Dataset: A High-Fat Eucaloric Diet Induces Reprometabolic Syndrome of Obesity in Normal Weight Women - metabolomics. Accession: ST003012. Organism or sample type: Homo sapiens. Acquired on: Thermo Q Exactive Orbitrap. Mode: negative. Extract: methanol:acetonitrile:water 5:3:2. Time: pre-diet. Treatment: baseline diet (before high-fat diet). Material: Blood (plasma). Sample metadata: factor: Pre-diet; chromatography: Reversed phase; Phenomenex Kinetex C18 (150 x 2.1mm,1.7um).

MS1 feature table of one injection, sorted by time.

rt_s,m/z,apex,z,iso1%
235,176.949,1.8e5,-,-
235,244.925,8.0e4,-,-
235,98.971,6.4e4,-,-
235,161.010,4.3e4,-,-
235,233.924,3.5e4,-,-
235,132.959,3.5e4,-,-
235,276.948,3.3e4,-,-
236,274.879,7.1e4,-,-
236,104.034,5.8e4,-,-
236,66.016,4.2e4,-,-
236,162.930,3.5e4,-,-
236,242.941,3.3e4,-,-
236,113.059,3.2e4,-,-
236,93.000,3.2e4,-,-
236,72.992,2.3e5,-,-
236,206.944,1.9e5,-,-
236,272.884,1.8e5,-,-
236,192.911,1.6e5,-,-
236,162.934,1.1e5,-,-
236,235.979,8.2e4,-,-
236,149.936,5.7e4,-,-
236,210.900,5.0e4,-,-
236,193.926,4.7e4,-,-
236,273.884,4.6e4,-,-
236,240.945,4.4e4,-,-
236,300.912,4.3e4,-,-
236,272.939,3.8e4,-,-
236,218.006,3.6e4,-,-
237,117.931,4.1e4,-,-
237,164.947,2.7e4,-,-
237,139.061,4.4e4,-,-
237,162.967,8.1e4,-,-
237,141.985,5.5e4,-,-
237,157.011,4.0e4,-,-
237,208.934,3.2e4,-,-
237,161.936,3.1e4,-,-
238,116.923,2.0e5,-,-
238,234.920,1.6e5,-,-
238,173.994,9.4e4,-,-
238,289.897,8.2e4,-,-
238,310.902,7.1e4,-,-
238,199.919,5.5e4,-,-
238,84.989,3.5e4,-,-
238,164.071,2.8e4,-,-
238,131.035,3.6e5,-,-
238,131.043,4.8e4,-,-
238,237.089,3.6e4,-,-
238,170.046,3.6e4,-,-
238,229.084,3.3e4,-,-
238,113.071,3.0e4,-,-
238,106.037,2.8e4,-,-
239,162.967,4.4e4,-,-
239,164.065,3.4e4,-,-
239,182.056,2.7e4,-,-
239,146.046,2.4e4,-,-
239,275.881,1.2e5,-,-
239,132.029,1.1e5,-,-
239,98.955,8.2e4,-,-
239,292.891,5.0e4,-,-
239,199.883,3.6e4,-,-
239,213.898,3.4e4,-,-
239,116.936,3.0e4,-,-
239,99.007,2.8e4,-,-
239,83.026,2.6e4,-,-
239,160.938,2.6e5,-,-
239,196.885,2.0e5,-,-
239,161.913,1.9e5,-,-
239,116.924,1.6e5,-,-
239,261.073,5.8e4,-,-
239,290.895,5.8e4,-,-
239,146.922,5.7e4,-,-
239,151.070,4.1e4,-,-
239,149.082,3.7e4,-,-
239,235.920,3.2e4,-,-
239,202.029,3.1e4,-,-
239,129.018,3.1e4,-,-
239,158.949,3.0e4,-,-
239,129.003,2.9e4,-,-
239,162.030,2.9e4,-,-
239,217.020,2.4e4,-,-
240,243.909,2.7e5,-,-
240,132.899,1.1e5,-,-
240,292.946,7.3e4,-,-
240,122.974,7.0e4,-,-
240,117.066,6.2e4,-,-
240,312.898,4.4e4,-,-
240,203.067,4.2e4,-,-
240,130.956,3.9e4,-,-
240,273.884,3.0e4,-,-
240,314.916,2.4e4,-,-
240,158.054,2.2e4,-,-
240,316.890,6.5e4,-,-
240,242.930,5.5e4,-,-
240,164.934,4.2e4,-,-
240,153.913,4.1e4,-,-
240,159.978,3.5e4,-,-
240,150.889,3.2e4,-,-
240,90.932,3.0e4,-,-
240,147.920,2.8e4,-,-
240,191.947,2.8e4,-,-
240,117.923,2.4e4,-,-
240,300.900,2.2e4,-,-
240,96.044,3.0e4,-,-
241,125.071,6.4e4,-,-
241,188.949,4.0e4,-,-
241,212.901,3.4e4,-,-
241,197.885,3.0e4,-,-
241,88.039,2.4e4,-,-
241,196.910,2.9e4,-,-
241,116.914,2.9e4,-,-
241,99.044,2.4e4,-,-
241,199.170,2.4e4,-,-
242,201.957,2.7e4,-,-
242,178.950,4.8e4,-,-
243,217.854,3.3e5,-,-
243,135.894,2.3e5,-,-
243,197.903,1.0e5,-,-
243,218.853,9.7e4,-,-
243,137.891,8.2e4,-,-
243,103.039,6.7e4,-,-
243,83.032,4.2e4,-,-
243,307.908,4.1e4,-,-
243,224.094,2.8e4,-,-
243,203.990,2.6e4,-,-
243,131.060,2.5e4,-,-
244,204.089,5.7e4,-,-
244,276.879,4.0e4,-,-
244,200.057,3.9e4,-,-
244,242.911,3.5e4,-,-
244,234.820,3.1e4,-,-
244,197.083,3.1e4,-,-
244,108.038,2.7e4,-,-
244,276.821,2.8e4,-,-
244,176.894,3.5e4,-,-
245,96.975,5.4e4,-,-
245,116.962,3.5e4,-,-
245,214.859,1.6e5,-,-
245,316.779,1.2e5,1,34
245,99.007,3.5e4,-,-
246,292.837,1.0e5,-,-
246,113.071,4.6e4,-,-
246,215.914,2.9e4,-,-
246,243.100,2.8e4,-,-
246,174.946,3.8e5,-,-
246,200.858,1.5e5,-,-
246,270.943,8.7e4,-,-
246,196.894,8.1e4,-,-
246,274.884,8.1e4,-,-
246,162.967,6.5e4,-,-
246,204.904,5.3e4,-,-
246,199.850,4.5e4,-,-
246,258.923,4.1e4,-,-
246,201.859,3.7e4,-,-
246,215.093,3.4e4,-,-
246,204.928,3.4e4,-,-
246,133.922,2.6e4,-,-
246,193.962,2.3e4,-,-
246,135.055,1.8e5,-,-
246,133.040,1.8e5,-,-
246,160.051,1.7e5,-,-
246,116.924,1.4e5,-,-
246,187.062,1.4e5,-,-
246,115.029,1.0e5,-,-
246,201.078,9.1e4,-,-
246,214.073,7.8e4,-,-
246,216.089,7.7e4,-,-
246,158.035,6.4e4,-,-
246,228.089,6.3e4,-,-
246,219.088,5.9e4,-,-
246,176.082,5.5e4,-,-
246,176.057,4.7e4,-,-
246,115.006,4.6e4,-,-
246,213.078,3.7e4,-,-
246,220.084,3.6e4,-,-
246,149.071,3.6e4,-,-
246,246.100,3.2e4,-,-
246,218.104,3.0e4,-,-
246,198.905,3.0e4,-,-
246,230.068,3.0e4,-,-
246,226.073,2.8e4,-,-
246,160.070,2.8e4,-,-
247,189.078,1.7e5,-,-
247,147.055,4.8e4,-,-
247,129.045,3.3e4,-,-
247,165.066,3.2e4,-,-
247,311.014,2.3e4,-,-
247,288.899,7.4e4,-,-
247,217.073,5.4e4,-,-
247,188.082,3.4e4,-,-
248,340.796,1.7e5,1,18
248,338.795,1.4e5,-,-
248,285.990,1.3e5,-,-
248,334.798,1.0e5,-,-
248,336.796,7.9e4,-,-
248,212.917,3.1e4,-,-
248,131.060,2.5e4,-,-
248,339.797,9.1e4,-,-
248,256.927,8.9e4,-,-
248,111.038,3.0e4,-,-
248,178.073,3.0e4,-,-
